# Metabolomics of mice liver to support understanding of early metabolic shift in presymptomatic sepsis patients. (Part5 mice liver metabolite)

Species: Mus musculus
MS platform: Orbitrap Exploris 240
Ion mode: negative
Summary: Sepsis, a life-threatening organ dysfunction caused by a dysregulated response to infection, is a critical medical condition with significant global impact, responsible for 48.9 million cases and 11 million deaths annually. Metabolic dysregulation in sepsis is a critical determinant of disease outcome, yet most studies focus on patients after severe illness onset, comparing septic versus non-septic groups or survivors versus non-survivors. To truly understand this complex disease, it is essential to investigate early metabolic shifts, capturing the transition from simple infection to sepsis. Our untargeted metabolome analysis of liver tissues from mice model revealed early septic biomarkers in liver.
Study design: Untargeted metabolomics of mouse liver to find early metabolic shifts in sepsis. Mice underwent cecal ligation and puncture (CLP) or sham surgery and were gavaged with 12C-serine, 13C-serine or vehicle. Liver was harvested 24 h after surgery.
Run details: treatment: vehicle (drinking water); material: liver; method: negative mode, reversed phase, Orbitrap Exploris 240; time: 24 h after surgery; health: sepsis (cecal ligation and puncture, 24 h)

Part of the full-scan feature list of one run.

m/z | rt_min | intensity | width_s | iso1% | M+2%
250.884 | 12.17 | 3.2e4 | 7 | - | -
672.780 | 12.18 | 4.4e4 | 51 | - | -
176.949 | 12.18 | 4.3e4 | 93 | - | -
292.883 | 12.18 | 3.5e4 | 48 | - | -
173.876 | 12.18 | 3.5e4 | 9 | - | -
320.834 | 12.18 | 3.3e4 | 5 | - | -
200.859 | 12.20 | 1.2e5 | 3 | - | -
219.951 | 12.20 | 1.1e5 | 6 | - | -
597.790 | 12.20 | 3.5e4 | 8 | - | -
297.925 | 12.20 | 3.4e4 | 36 | - | -
372.901 | 12.21 | 4.2e4 | 40 | - | -
557.871 | 12.21 | 4.1e4 | 49 | - | -
206.855 | 12.21 | 4.0e4 | 35 | - | -
263.866 | 12.22 | 5.7e4 | 13 | - | -
102.934 | 12.23 | 8.3e4 | 7 | - | -
166.994 | 12.23 | 3.5e4 | 16 | - | -
165.844 | 12.24 | 5.4e4 | 48 | - | -
478.777 | 12.24 | 4.5e4 | 49 | - | -
156.895 | 12.24 | 4.0e4 | 35 | - | -
462.877 | 12.25 | 5.6e4 | 4 | - | -
133.904 | 12.25 | 5.0e4 | 35 | - | -
181.907 | 12.25 | 3.7e4 | 9 | - | -
191.946 | 12.25 | 3.4e4 | 4 | - | -
327.907 | 12.25 | 3.2e4 | 5 | - | -
98.939 | 12.26 | 1.9e5 | 5 | - | -
134.895 | 12.26 | 1.5e5 | 4 | - | -
145.924 | 12.26 | 1.2e5 | 4 | - | -
200.859 | 12.26 | 1.0e5 | 5 | - | -
142.929 | 12.26 | 5.5e4 | 14 | - | -
121.923 | 12.26 | 5.0e4 | 214 | - | -
259.872 | 12.26 | 4.9e4 | 17 | - | -
312.837 | 12.26 | 4.4e4 | 13 | - | -
657.717 | 12.26 | 3.2e4 | 5 | - | -
219.951 | 12.27 | 1.4e5 | 20 | - | -
223.901 | 12.27 | 1.2e5 | 11 | - | -
121.904 | 12.27 | 9.0e4 | 5 | - | -
271.874 | 12.27 | 4.9e4 | 138 | - | -
452.923 | 12.27 | 4.3e4 | 97 | - | -
165.895 | 12.27 | 4.3e4 | 3 | - | -
202.929 | 12.27 | 4.1e4 | 42 | - | -
224.909 | 12.28 | 5.3e4 | 71 | - | -
418.846 | 12.28 | 4.6e4 | 16 | - | -
262.858 | 12.28 | 4.2e4 | 78 | - | -
290.890 | 12.28 | 3.7e4 | 9 | - | -
778.712 | 12.28 | 3.6e4 | 15 | - | -
186.853 | 12.28 | 3.2e4 | 10 | - | -
133.907 | 12.30 | 1.9e5 | 199 | - | -
384.874 | 12.30 | 4.3e4 | 35 | - | -
159.887 | 12.30 | 4.0e4 | 31 | - | -
553.876 | 12.30 | 3.5e4 | 8 | - | -
466.834 | 12.30 | 3.3e4 | 5 | - | -
155.897 | 12.30 | 3.2e4 | 4 | - | -
524.775 | 12.32 | 5.4e4 | 88 | - | -
308.864 | 12.32 | 4.3e4 | 18 | - | -
289.895 | 12.32 | 4.2e4 | 30 | - | -
617.768 | 12.32 | 4.0e4 | 9 | - | -
790.696 | 12.32 | 4.0e4 | 28 | - | -
561.865 | 12.33 | 3.6e4 | 20 | - | -
246.908 | 12.33 | 3.5e4 | 5 | - | -
343.893 | 12.34 | 4.2e4 | 12 | - | -
522.776 | 12.34 | 3.7e4 | 21 | - | -
189.889 | 12.34 | 3.5e4 | 7 | - | -
318.798 | 12.35 | 3.4e4 | 7 | - | -
102.933 | 12.36 | 6.3e4 | 6 | - | -
517.779 | 12.36 | 4.8e4 | 8 | - | -
149.004 | 12.36 | 4.5e4 | 110 | - | -
257.920 | 12.36 | 4.1e4 | 34 | - | -
172.894 | 12.36 | 3.7e4 | 32 | - | -
507.835 | 12.36 | 3.3e4 | 5 | - | -
464.803 | 12.38 | 3.9e4 | 23 | - | -
355.849 | 12.38 | 3.9e4 | 13 | - | -
582.881 | 12.38 | 3.9e4 | 15 | - | -
669.749 | 12.38 | 3.8e4 | 16 | - | -
474.781 | 12.38 | 3.6e4 | 9 | - | -
130.984 | 12.38 | 3.3e4 | 7 | - | -
407.879 | 12.39 | 3.2e4 | 29 | - | -
464.164 | 12.40 | 9.9e4 | 7 | - | -
466.161 | 12.40 | 3.7e4 | 3 | - | -
474.192 | 12.42 | 8.7e4 | 10 | - | -
454.135 | 12.42 | 4.7e4 | 14 | - | -
519.778 | 12.42 | 4.3e4 | 24 | - | -
294.880 | 12.42 | 4.0e4 | 23 | - | -
181.907 | 12.42 | 3.9e4 | 9 | - | -
667.704 | 12.42 | 3.7e4 | 5 | - | -
174.951 | 12.42 | 3.4e4 | 11 | - | -
349.867 | 12.43 | 5.8e4 | 14 | - | -
187.889 | 12.43 | 3.8e4 | 32 | - | -
456.132 | 12.43 | 3.6e4 | 5 | - | -
166.994 | 12.43 | 3.4e4 | 3 | - | -
385.164 | 12.44 | 4.1e4 | 7 | - | -
285.853 | 12.44 | 4.1e4 | 48 | - | -
259.872 | 12.44 | 3.9e4 | 5 | - | -
102.934 | 12.45 | 7.3e4 | 9 | - | -
365.884 | 12.45 | 4.3e4 | 39 | - | -
437.814 | 12.45 | 3.4e4 | 21 | - | -
493.855 | 12.45 | 3.3e4 | 11 | - | -
155.897 | 12.46 | 3.7e4 | 20 | - | -
327.831 | 12.47 | 5.4e4 | 14 | - | -
288.936 | 12.47 | 4.1e4 | 18 | - | -
417.848 | 12.47 | 3.6e4 | 7 | - | -
679.705 | 12.47 | 3.2e4 | 3 | - | -
527.808 | 12.48 | 5.8e4 | 8 | - | -
597.790 | 12.48 | 5.6e4 | 7 | - | -
550.799 | 12.48 | 5.2e4 | 13 | - | -
342.825 | 12.48 | 4.4e4 | 12 | - | -
566.772 | 12.48 | 3.9e4 | 8 | - | -
500.784 | 12.48 | 3.7e4 | 14 | - | -
482.811 | 12.48 | 3.6e4 | 18 | - | -
251.915 | 12.48 | 3.3e4 | 7 | - | -
526.810 | 12.48 | 3.2e4 | 7 | - | -
426.829 | 12.49 | 3.8e4 | 36 | - | -
507.876 | 12.49 | 3.7e4 | 7 | - | -
579.813 | 12.50 | 4.4e4 | 31 | - | -
350.858 | 12.50 | 3.9e4 | 28 | - | -
468.816 | 12.51 | 3.3e4 | 30 | - | -
348.839 | 12.53 | 3.4e4 | 8 | - | -
766.696 | 12.54 | 3.4e4 | 5 | - | -
462.877 | 12.55 | 6.6e4 | 5 | - | -
102.933 | 12.55 | 6.4e4 | 6 | - | -
325.907 | 12.55 | 3.9e4 | 20 | - | -
257.920 | 12.55 | 3.6e4 | 5 | - | -
611.718 | 12.56 | 4.2e4 | 39 | - | -
350.858 | 12.57 | 4.1e4 | 29 | - | -
367.877 | 12.57 | 3.2e4 | 11 | - | -
525.772 | 12.57 | 3.2e4 | 7 | - | -
384.874 | 12.58 | 4.6e4 | 9 | - | -
610.810 | 12.58 | 4.4e4 | 24 | - | -
320.833 | 12.58 | 3.4e4 | 14 | - | -
312.836 | 12.59 | 5.6e4 | 7 | - | -
165.894 | 12.59 | 4.1e4 | 7 | - | -
157.863 | 12.59 | 3.9e4 | 40 | - | -
259.872 | 12.59 | 3.8e4 | 8 | - | -
493.819 | 12.59 | 3.4e4 | 26 | - | -
102.934 | 12.60 | 7.5e4 | 7 | - | -
147.939 | 12.61 | 3.6e4 | 36 | - | -
130.984 | 12.62 | 3.6e4 | 7 | - | -
617.768 | 12.62 | 3.4e4 | 17 | - | -
216.870 | 12.64 | 4.7e4 | 59 | - | -
619.767 | 12.64 | 4.5e4 | 5 | - | -
218.952 | 12.64 | 4.0e4 | 8 | - | -
624.707 | 12.64 | 3.9e4 | 13 | - | -
276.896 | 12.64 | 3.3e4 | 15 | - | -
200.859 | 12.65 | 1.4e5 | 3 | - | -
793.691 | 12.65 | 4.7e4 | 152 | - | -
201.866 | 12.65 | 4.0e4 | 15 | - | -
790.695 | 12.65 | 3.4e4 | 7 | - | -
463.890 | 12.66 | 3.9e4 | 17 | - | -
219.951 | 12.67 | 1.3e5 | 7 | - | -
265.148 | 12.67 | 3.9e4 | 42 | - | -
191.946 | 12.67 | 3.7e4 | 18 | - | -
147.935 | 12.67 | 3.7e4 | 42 | - | -
159.887 | 12.68 | 4.8e4 | 26 | - | -
417.850 | 12.69 | 3.5e4 | 3 | - | -
538.802 | 12.69 | 3.4e4 | 10 | - | -
722.793 | 12.70 | 3.2e4 | 6 | - | -
308.863 | 12.71 | 4.3e4 | 28 | - | -
266.896 | 12.71 | 3.8e4 | 18 | - | -
556.720 | 12.71 | 3.6e4 | 41 | - | -
624.755 | 12.72 | 4.3e4 | 92 | - | -
349.903 | 12.72 | 3.8e4 | 18 | - | -
553.876 | 12.73 | 3.3e4 | 10 | - | -
355.849 | 12.74 | 3.6e4 | 34 | - | -
325.906 | 12.74 | 3.3e4 | 11 | - | -
134.895 | 12.77 | 1.3e5 | 3 | - | -
200.859 | 12.77 | 1.1e5 | 3 | - | -
174.926 | 12.77 | 6.6e4 | 18 | - | -
165.894 | 12.77 | 4.8e4 | 6 | - | -
597.790 | 12.77 | 4.5e4 | 13 | - | -
142.929 | 12.77 | 4.4e4 | 8 | - | -
235.827 | 12.77 | 4.3e4 | 9 | - | -
342.854 | 12.77 | 3.6e4 | 32 | - | -
426.829 | 12.77 | 3.4e4 | 13 | - | -
223.901 | 12.78 | 1.4e5 | 31 | - | -
104.929 | 12.78 | 4.5e4 | 98 | - | -
216.870 | 12.78 | 4.1e4 | 6 | - | -
418.846 | 12.78 | 3.7e4 | 13 | - | -
550.799 | 12.78 | 3.6e4 | 14 | - | -
417.849 | 12.78 | 3.3e4 | 5 | - | -
527.808 | 12.79 | 4.6e4 | 27 | - | -
372.901 | 12.79 | 3.6e4 | 13 | - | -
654.721 | 12.79 | 3.3e4 | 11 | - | -
464.164 | 12.79 | 3.2e4 | 8 | - | -
199.887 | 12.80 | 3.7e4 | 11 | - | -
544.818 | 12.80 | 3.3e4 | 19 | - | -
611.717 | 12.81 | 4.1e4 | 21 | - | -
306.860 | 12.81 | 3.5e4 | 5 | - | -
172.894 | 12.82 | 4.0e4 | 66 | - | -
155.897 | 12.83 | 3.8e4 | 12 | - | -
333.865 | 12.83 | 3.4e4 | 4 | - | -
582.881 | 12.83 | 3.4e4 | 17 | - | -
462.878 | 12.86 | 6.0e4 | 12 | - | -
210.867 | 12.86 | 4.8e4 | 20 | - | -
297.925 | 12.86 | 4.1e4 | 41 | - | -
244.884 | 12.87 | 3.3e4 | 8 | - | -
102.934 | 12.88 | 7.2e4 | 12 | - | -
154.974 | 12.88 | 3.8e4 | 40 | - | -
617.768 | 12.88 | 3.5e4 | 6 | - | -
290.890 | 12.89 | 3.4e4 | 9 | - | -
667.705 | 12.89 | 3.4e4 | 9 | - | -
276.896 | 12.89 | 3.3e4 | 7 | - | -
